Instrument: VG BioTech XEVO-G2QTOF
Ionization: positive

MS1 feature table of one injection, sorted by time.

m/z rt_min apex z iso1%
308.090 3.77 2.8e2 - -
935.287 3.77 2.7e2 - -
433.148 3.77 2.5e2 - -
935.252 3.77 1.6e2 1 34
365.133 3.78 2.4e2 - -
137.094 3.78 1.7e2 - -
153.090 3.78 1.4e2 - -
107.084 3.78 1.2e2 - -
207.141 3.79 2.4e2 - -
235.176 3.79 1.9e2 - -
153.127 3.80 1.7e2 - -
202.949 3.80 1.3e2 - -
412.224 3.81 1.8e2 - -
235.181 3.81 1.8e2 - -
226.173 3.81 1.6e2 - -
377.133 3.82 2.0e2 - -
293.100 3.82 1.7e2 - -
964.276 3.82 1.3e2 - -
197.115 3.82 3.7e2 - -
142.128 3.82 1.7e2 - -
147.043 3.82 1.4e2 - -
293.109 3.82 1.4e2 - -
197.118 3.83 3.7e2 - -
110.021 3.83 3.1e2 - -
199.986 3.83 2.3e2 - -
963.286 3.83 2.0e2 - -
171.994 3.84 2.9e2 - -
147.931 3.84 2.0e2 - -
135.118 3.84 1.4e2 - -
186.959 3.85 3.1e2 - -
155.107 3.85 2.0e2 - -
963.269 3.85 2.3e2 - -
130.049 3.85 2.1e2 - -
171.990 3.85 2.0e2 - -
181.121 3.85 2.0e2 - -
167.106 3.85 1.3e2 - -
130.004 3.85 3.1e2 - -
567.183 3.85 2.4e2 - -
648.223 3.85 1.9e2 - -
225.166 3.86 1.6e2 - -
169.977 3.86 3.7e2 - -
128.949 3.86 2.5e2 - -
199.133 3.86 1.6e2 - -
141.956 3.86 1.5e2 - -
154.992 3.87 2.6e2 - -
102.010 3.87 1.8e2 - -
153.129 3.87 1.4e2 - -
110.018 3.87 3.1e2 - -
183.103 3.87 3.1e2 - -
163.038 3.87 3.1e2 - -
163.110 3.87 2.1e2 - -
773.433 3.87 1.7e2 - -
251.127 3.87 2.3e2 - -
123.080 3.87 2.0e2 - -
233.118 3.87 3.2e2 - -
648.206 3.87 1.9e2 - -
225.145 3.88 2.6e2 - -
125.095 3.88 1.3e2 - -
207.136 3.89 2.7e2 - -
519.030 3.89 1.9e2 - -
630.135 3.90 1.7e2 - -
664.060 3.90 1.6e2 - -
85.027 3.90 1.3e2 - -
614.156 3.91 3.1e2 - -
208.135 3.94 1.4e2 - -
142.124 3.94 1.3e2 - -
130.009 3.95 2.9e2 - -
325.056 3.95 2.6e2 - -
757.423 3.95 1.3e2 - -
649.111 3.96 2.0e2 - -
163.061 3.96 1.6e2 - -
518.012 3.96 1.5e2 - -
757.441 3.97 1.5e2 - -
128.950 3.98 3.4e2 - -
169.977 3.98 2.6e2 - -
102.014 3.98 1.7e2 - -
184.982 3.98 1.2e2 - -
503.189 3.99 1.5e2 - -
487.165 3.99 1.3e2 - -
756.440 4.00 2.9e2 - -
167.104 4.00 1.7e2 - -
190.958 4.00 1.2e2 - -
163.056 4.00 2.3e2 - -
141.964 4.00 1.4e2 - -
649.216 4.01 1.8e2 - -
202.950 4.01 1.6e2 - -
466.101 4.01 1.5e2 - -
234.078 4.01 1.4e2 - -
181.119 4.01 1.6e2 - -
169.087 4.02 1.5e2 - -
755.406 4.02 3.9e2 - -
169.973 4.03 2.7e2 - -
142.119 4.03 1.8e2 - -
154.987 4.03 1.5e2 - -
186.955 4.03 3.5e2 - -
154.994 4.03 1.5e2 - -
130.011 4.04 1.9e2 - -
89.506 4.04 1.6e2 - -
163.034 4.04 1.4e2 - -
308.088 4.04 1.6e2 - -
